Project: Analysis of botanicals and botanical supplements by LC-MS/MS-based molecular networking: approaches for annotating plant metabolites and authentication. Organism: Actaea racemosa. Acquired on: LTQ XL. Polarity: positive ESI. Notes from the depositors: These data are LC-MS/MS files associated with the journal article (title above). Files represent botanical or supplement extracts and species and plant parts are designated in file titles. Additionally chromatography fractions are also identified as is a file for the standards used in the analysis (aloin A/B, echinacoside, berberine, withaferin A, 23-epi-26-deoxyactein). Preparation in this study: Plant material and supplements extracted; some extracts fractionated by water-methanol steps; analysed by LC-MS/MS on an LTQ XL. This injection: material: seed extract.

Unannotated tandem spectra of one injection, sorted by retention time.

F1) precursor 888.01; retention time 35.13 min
strong (>30%): 604.84 745.76 746.48
weak (<5%): 605.81 771.81

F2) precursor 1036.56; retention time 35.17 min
strong (>30%): 968.51
medium (5-30%): 736.92 780.73 782.66 784.61 792.75 794.78 802.49 886.94 978.68 1002.22
weak (<5%): 790.63 804.57 1017.63

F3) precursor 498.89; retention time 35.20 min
strong (>30%): 372.82 380.90 382.93 430.84
medium (5-30%): 256.89 264.92 266.94 370.83 440.89
weak (<5%): 254.92 438.94

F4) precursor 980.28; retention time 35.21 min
strong (>30%): 605.18 746.10 784.75 786.73 794.60 796.84 804.70 832.31 866.13 906.53 914.90 960.29
medium (5-30%): 832.92 838.17

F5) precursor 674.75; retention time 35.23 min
strong (>30%): 548.77 556.76 558.83 606.70
medium (5-30%): 440.70 442.90 546.92 616.86
weak (<5%): 430.91 432.93 488.93 490.80 554.83 614.75

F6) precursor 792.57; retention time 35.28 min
strong (>30%): 666.70 676.68 724.66 734.73
medium (5-30%): 558.74 608.68 664.71 672.62 674.70 732.83
weak (<5%): 548.85 606.75 762.47 772.52

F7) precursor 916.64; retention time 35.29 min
strong (>30%): 780.59 788.62 790.80 888.09 896.85 916.42
medium (5-30%): 557.99 800.20 800.85 842.20 858.09 861.22 887.28 893.85

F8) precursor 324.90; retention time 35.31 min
strong (>30%): 206.93 208.81 256.85
medium (5-30%): 198.93
weak (<5%): 196.90

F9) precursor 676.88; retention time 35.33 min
strong (>30%): 550.78 558.80 560.67 608.74
medium (5-30%): 432.82 442.72 548.73 556.75 616.64 618.77 665.53
weak (<5%): 440.86 444.81 492.86

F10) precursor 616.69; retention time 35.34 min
strong (>30%): 490.84 498.76 500.79 548.79
medium (5-30%): 380.98 382.93 384.83 488.81 496.93 558.72
weak (<5%): 256.93 432.80 490.24 556.80

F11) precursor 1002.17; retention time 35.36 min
strong (>30%): 626.80 768.09 808.49 887.83 901.97 902.68
medium (5-30%): 717.90 860.41 883.97 888.61 920.25 962.98 973.48 982.57

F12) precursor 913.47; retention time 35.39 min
strong (>30%): 840.39 854.86 874.45 890.65 893.74 898.41 913.28
medium (5-30%): 684.63 800.06 845.00 851.30 857.44 875.06 884.10

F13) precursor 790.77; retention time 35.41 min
strong (>30%): 664.65 674.62 722.68 732.54
medium (5-30%): 548.82 556.88 606.73 662.74 672.62 730.74
weak (<5%): 546.72 558.68 604.68 761.75

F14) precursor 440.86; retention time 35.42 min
strong (>30%): 206.86 372.81
medium (5-30%): 208.88 314.82 322.92 324.92 380.97 382.84
weak (<5%): 256.84 312.97

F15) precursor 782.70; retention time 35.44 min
strong (>30%): 664.79 666.60 724.65
medium (5-30%): 432.95 548.70 550.79 662.70 722.72
weak (<5%): 430.94 546.78 606.77 608.70 763.47

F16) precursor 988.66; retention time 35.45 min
strong (>30%): 794.44 888.33
medium (5-30%): 784.65 792.72 793.73 802.63 804.68 873.43 910.78 948.80 958.54 959.55 969.21
weak (<5%): 973.89

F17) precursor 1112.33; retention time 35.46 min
strong (>30%): 1002.28
medium (5-30%): 1003.43 1024.92 1027.81 1038.38 1039.19 1044.51 1053.48 1054.15 1072.60 1079.14 1093.86 1099.78 1100.76

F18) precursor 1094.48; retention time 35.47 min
strong (>30%): 968.57 1026.51
medium (5-30%): 782.92 784.74 958.49 966.53 976.50 1021.25 1031.04 1036.54 1055.29 1075.20 1077.20 1082.19

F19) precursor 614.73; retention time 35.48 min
strong (>30%): 488.78 498.78 546.86
medium (5-30%): 380.85 382.94 486.74 496.85 556.59
weak (<5%): 257.00 264.87 372.71 430.72 614.78

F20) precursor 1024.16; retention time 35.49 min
strong (>30%): 782.77 790.70 956.48 1004.18
medium (5-30%): 780.60 868.32 946.57 949.35 966.02 968.67 984.61 993.66 995.00 1006.89

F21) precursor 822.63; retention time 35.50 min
strong (>30%): 538.90 539.59 679.68 680.30 680.99 754.72 793.19 822.84
medium (5-30%): 696.87 706.53 802.49 803.21 807.43 810.26

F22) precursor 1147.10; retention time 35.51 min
strong (>30%): 856.08 997.44 1020.60 1028.56 1030.50
medium (5-30%): 782.63 784.65 786.77 788.64 960.37 962.47 1018.40 1108.40 1127.14

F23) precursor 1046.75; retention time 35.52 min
strong (>30%): 852.74 947.05
medium (5-30%): 763.84 946.41 978.34 1007.58 1026.80 1027.64
weak (<5%): 784.80 802.69 951.75 987.94 988.61 1023.67

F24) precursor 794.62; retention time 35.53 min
strong (>30%): 668.68 676.75 678.73 726.57
medium (5-30%): 550.65 560.78 562.78 666.74 674.73 734.51 736.67 780.01
weak (<5%): 610.79 775.17

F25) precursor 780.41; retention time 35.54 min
strong (>30%): 662.75 664.69 722.57
medium (5-30%): 546.81 548.83 720.82
weak (<5%): 430.72 432.90 604.78 606.68

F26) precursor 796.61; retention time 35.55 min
strong (>30%): 670.70 678.63 680.72 728.64
medium (5-30%): 562.88 610.77 612.81 668.72 676.75 736.67 738.63 777.01 781.62
weak (<5%): 552.61

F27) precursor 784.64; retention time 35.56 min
strong (>30%): 666.64 668.69 726.61
medium (5-30%): 548.82 550.77 552.70 664.74 724.68 769.51
weak (<5%): 432.90 434.82 608.62 610.85

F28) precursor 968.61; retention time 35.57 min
strong (>30%): 782.60 784.68 792.71
medium (5-30%): 780.67 790.70 794.74 867.88 900.51
weak (<5%): 773.70 774.39 909.69 929.38 948.58

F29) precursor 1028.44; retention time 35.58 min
strong (>30%): 784.71 794.69 960.44
medium (5-30%): 782.70 786.61 792.67 796.62 970.68
weak (<5%): 790.62 968.59 969.99 983.93 998.99 1013.74

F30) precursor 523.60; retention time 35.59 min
strong (>30%): 481.86
medium (5-30%): 181.00 298.35 375.36 405.94 444.03 451.73 465.59 474.84 480.70 482.73 487.09 505.72 523.56
